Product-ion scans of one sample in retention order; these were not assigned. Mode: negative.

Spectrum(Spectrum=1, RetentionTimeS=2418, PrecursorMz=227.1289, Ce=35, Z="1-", ions=[(147.1395, 8), (153.0622, 10), (165.0731, 72), (191.0869, 10), (197.1027, 10), (209.1026, 100)])

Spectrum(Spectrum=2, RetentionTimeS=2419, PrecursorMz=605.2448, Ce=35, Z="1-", ions=[(561.2568, 100), (562.3810, 11), (575.4194, 5)])

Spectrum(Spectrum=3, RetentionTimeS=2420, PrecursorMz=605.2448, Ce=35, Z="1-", ions=[(519.4942, 9), (561.1585, 100), (562.3315, 82), (563.3849, 52), (588.3047, 6)])

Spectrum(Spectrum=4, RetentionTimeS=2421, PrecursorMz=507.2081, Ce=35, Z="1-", ions=[(161.0990, 6), (163.0666, 14), (179.0552, 15), (181.0358, 12), (223.1701, 11), (241.1119, 4), (283.1884, 57), (320.1189, 31), (321.1232, 6), (343.2772, 4), (363.1984, 8), (429.3664, 6), (489.3376, 100)])

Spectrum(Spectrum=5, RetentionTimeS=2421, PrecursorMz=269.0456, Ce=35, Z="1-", ions=[(146.8271, 4), (168.9657, 11), (173.1792, 10), (181.0803, 11), (194.9795, 10), (196.1783, 7), (197.1231, 25), (199.0223, 7), (212.0857, 7), (213.1070, 34), (223.0018, 8), (224.0415, 22), (225.0109, 100), (226.1519, 6), (240.0724, 25), (241.1194, 63), (251.0157, 9)])

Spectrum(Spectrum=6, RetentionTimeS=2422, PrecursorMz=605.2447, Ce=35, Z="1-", ions=[(461.2314, 9), (561.2580, 100), (562.3306, 7), (575.3310, 7), (587.3587, 5)])

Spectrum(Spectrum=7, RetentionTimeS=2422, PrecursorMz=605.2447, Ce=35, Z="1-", ions=[(561.2142, 49), (562.3054, 100), (563.3683, 27), (576.3068, 6)])

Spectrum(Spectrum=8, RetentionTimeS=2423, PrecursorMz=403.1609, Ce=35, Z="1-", ions=[(197.1438, 12), (241.1595, 65), (283.1507, 12), (313.1751, 21), (343.2196, 100)])

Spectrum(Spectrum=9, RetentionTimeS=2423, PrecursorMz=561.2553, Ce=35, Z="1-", ions=[(501.3039, 22), (502.3541, 4), (519.3201, 100), (520.3807, 25)])

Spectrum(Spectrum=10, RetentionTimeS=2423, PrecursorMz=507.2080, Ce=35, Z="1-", ions=[(160.9930, 7), (163.0624, 26), (179.0733, 18), (181.0829, 13), (223.1094, 11), (241.1352, 5), (283.1203, 50), (320.1201, 35), (321.2684, 7), (363.0849, 16), (429.2015, 5), (447.3145, 5), (459.2567, 5), (461.2762, 8), (489.3020, 100)])

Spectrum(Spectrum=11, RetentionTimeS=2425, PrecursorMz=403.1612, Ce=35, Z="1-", ions=[(197.1762, 9), (241.1795, 64), (283.1208, 10), (313.1838, 21), (343.1955, 100)])

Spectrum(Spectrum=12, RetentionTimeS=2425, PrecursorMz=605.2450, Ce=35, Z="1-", ions=[(283.1577, 7), (461.8486, 10), (463.2009, 4), (561.2035, 100), (562.2983, 62), (563.2953, 82), (576.3263, 5), (589.4669, 5)])

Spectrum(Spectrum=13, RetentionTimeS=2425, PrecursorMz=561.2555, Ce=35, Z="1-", ions=[(501.2755, 20), (519.3013, 100), (520.3755, 28)])

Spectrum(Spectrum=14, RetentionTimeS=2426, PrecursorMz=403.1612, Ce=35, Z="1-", ions=[(137.1014, 6), (161.0512, 5), (179.0662, 9), (181.0253, 28), (197.1107, 50), (223.0983, 24), (241.1154, 100), (242.1033, 6), (345.3185, 11), (387.2149, 16)])

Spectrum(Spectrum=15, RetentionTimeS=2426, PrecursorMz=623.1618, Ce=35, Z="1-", ions=[(193.0360, 11), (283.1297, 59), (284.1057, 32), (293.1314, 35), (294.1578, 7), (419.2245, 17), (420.2270, 6), (425.3717, 4), (479.4044, 5), (503.3833, 6), (524.3255, 6), (561.2831, 11), (576.7736, 100), (577.8338, 66), (579.2315, 8), (586.5331, 5), (605.4881, 5)])

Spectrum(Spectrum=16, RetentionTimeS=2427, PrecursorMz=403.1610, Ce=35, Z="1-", ions=[(197.0546, 10), (241.0744, 64), (283.1524, 12), (313.2111, 17), (343.1490, 100)])

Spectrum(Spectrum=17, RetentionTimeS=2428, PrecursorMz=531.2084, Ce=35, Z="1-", ions=[(387.2119, 100), (429.2542, 32), (469.2731, 8)])

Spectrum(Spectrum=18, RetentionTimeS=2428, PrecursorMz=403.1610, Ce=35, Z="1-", ions=[(137.0085, 4), (161.1508, 4), (179.1269, 7), (181.0848, 24), (197.0684, 52), (223.0985, 17), (241.0934, 100), (242.1195, 10), (243.0996, 4), (343.3578, 6), (344.1820, 15), (345.1933, 12), (387.2496, 12)])

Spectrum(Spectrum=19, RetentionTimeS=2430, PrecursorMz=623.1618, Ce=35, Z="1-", ions=[(253.0860, 5), (283.0938, 59), (293.1458, 20), (419.1813, 6), (576.2001, 8), (576.8428, 100), (579.0696, 8), (584.1409, 4)])

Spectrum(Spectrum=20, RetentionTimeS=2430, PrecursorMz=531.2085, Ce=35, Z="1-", ions=[(387.2383, 100), (429.2527, 34), (469.2902, 8)])

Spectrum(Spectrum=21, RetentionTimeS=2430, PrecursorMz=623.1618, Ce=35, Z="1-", ions=[(192.9550, 11), (269.1180, 4), (281.2495, 5), (283.0872, 100), (284.0948, 25), (293.1562, 26), (419.1368, 30), (442.3047, 5), (503.1915, 7), (521.1296, 8), (528.1809, 4), (542.8825, 5), (561.3669, 7), (576.3164, 31), (576.9839, 95), (577.9254, 79), (579.2542, 30), (585.4414, 8), (586.1813, 5), (587.6172, 5), (605.3141, 8), (614.3952, 6)])

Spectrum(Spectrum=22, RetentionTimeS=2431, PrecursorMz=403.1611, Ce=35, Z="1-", ions=[(136.9641, 4), (179.1416, 8), (181.1175, 29), (197.0634, 58), (223.1416, 15), (241.0605, 100), (242.1666, 7), (344.1142, 13), (345.2031, 7), (387.2542, 17)])

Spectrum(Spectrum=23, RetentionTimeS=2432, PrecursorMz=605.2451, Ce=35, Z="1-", ions=[(461.1921, 7), (561.3211, 100)])

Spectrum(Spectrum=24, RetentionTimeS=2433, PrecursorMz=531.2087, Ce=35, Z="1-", ions=[(387.2908, 100), (429.3231, 31), (469.3079, 8)])

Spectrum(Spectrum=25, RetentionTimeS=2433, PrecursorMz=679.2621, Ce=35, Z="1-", ions=[(229.1061, 5), (273.0846, 17), (274.1501, 10), (275.2369, 4), (317.1773, 10), (318.2317, 11), (319.1917, 9), (335.1525, 88), (336.1911, 100), (337.2370, 61), (344.1370, 4), (576.3056, 7), (577.3879, 6), (609.3271, 6), (620.3190, 13), (621.3263, 22), (648.3380, 10), (649.2375, 14), (663.2854, 8)])

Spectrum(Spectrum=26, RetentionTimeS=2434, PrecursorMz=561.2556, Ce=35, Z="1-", ions=[(501.3104, 28), (502.3266, 5), (519.3178, 100), (520.3941, 22)])

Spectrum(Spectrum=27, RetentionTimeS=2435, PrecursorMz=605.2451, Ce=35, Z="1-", ions=[(461.2155, 5), (561.3076, 100)])

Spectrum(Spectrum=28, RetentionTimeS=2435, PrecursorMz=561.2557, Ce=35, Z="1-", ions=[(501.3430, 35), (519.3209, 100)])

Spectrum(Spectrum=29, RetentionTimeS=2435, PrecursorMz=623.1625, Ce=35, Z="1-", ions=[(252.8892, 5), (268.1391, 10), (283.1317, 57), (293.1971, 22), (323.2727, 4), (440.9725, 5), (570.4337, 6), (576.8922, 100), (578.9178, 21), (579.5336, 12), (584.5759, 5), (587.1736, 7), (605.1713, 10), (607.6439, 14)])

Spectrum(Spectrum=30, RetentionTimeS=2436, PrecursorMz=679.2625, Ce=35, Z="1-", ions=[(230.0772, 4), (273.1441, 13), (274.2772, 10), (317.1592, 13), (318.2137, 13), (335.2485, 100), (336.2169, 94), (337.1676, 23), (344.2177, 5), (576.3145, 6), (620.2328, 24), (621.2925, 13), (648.2862, 14), (649.2584, 6), (662.2794, 6), (663.2238, 5)])

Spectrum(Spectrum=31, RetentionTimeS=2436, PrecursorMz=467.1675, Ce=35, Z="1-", ions=[(305.1783, 6), (323.1436, 100), (365.2177, 10)])

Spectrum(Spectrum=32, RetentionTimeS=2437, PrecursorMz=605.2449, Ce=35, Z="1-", ions=[(561.2794, 100)])

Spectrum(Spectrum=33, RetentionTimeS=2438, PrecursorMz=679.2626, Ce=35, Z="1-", ions=[(273.2137, 12), (317.2171, 12), (335.1446, 100), (575.3118, 6), (619.1918, 16), (647.2515, 9)])

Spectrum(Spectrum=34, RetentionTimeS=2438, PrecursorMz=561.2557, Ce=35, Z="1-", ions=[(501.3636, 25), (519.2889, 100)])

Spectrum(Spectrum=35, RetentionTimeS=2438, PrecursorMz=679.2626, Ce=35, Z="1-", ions=[(273.1753, 12), (317.1791, 11), (335.1738, 100), (336.2459, 11), (575.3022, 4), (619.2112, 16), (647.2377, 7)])

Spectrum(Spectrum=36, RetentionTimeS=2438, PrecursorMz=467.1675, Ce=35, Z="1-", ions=[(305.2126, 7), (323.1236, 100), (365.1702, 10)])

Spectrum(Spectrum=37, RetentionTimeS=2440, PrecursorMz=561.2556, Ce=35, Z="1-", ions=[(501.3431, 20), (519.3045, 100)])

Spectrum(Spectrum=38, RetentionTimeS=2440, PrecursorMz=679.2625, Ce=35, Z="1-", ions=[(273.2208, 13), (317.1753, 12), (335.1583, 100), (575.4065, 6), (619.3365, 14), (647.2943, 9)])

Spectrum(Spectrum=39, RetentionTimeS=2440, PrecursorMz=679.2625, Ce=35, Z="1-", ions=[(273.1588, 12), (317.1833, 11), (335.1746, 100), (336.2388, 19), (619.2214, 15), (620.2939, 5), (647.2521, 7)])

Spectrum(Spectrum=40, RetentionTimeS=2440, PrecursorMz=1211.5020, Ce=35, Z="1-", ions=[(644.3915, 32), (845.4573, 14), (890.0739, 14), (1082.4810, 44), (1125.4376, 36), (1132.2970, 10), (1156.1086, 15), (1169.3430, 100), (1178.5500, 8), (1185.6492, 42), (1188.4968, 53), (1192.8064, 49), (1193.4454, 11)])

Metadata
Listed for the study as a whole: food metagenome, blank sample
Mass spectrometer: LTQ-FT (Thermo Fisher Scientific)
Run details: food: Tofu; organism: food metagenome
Project: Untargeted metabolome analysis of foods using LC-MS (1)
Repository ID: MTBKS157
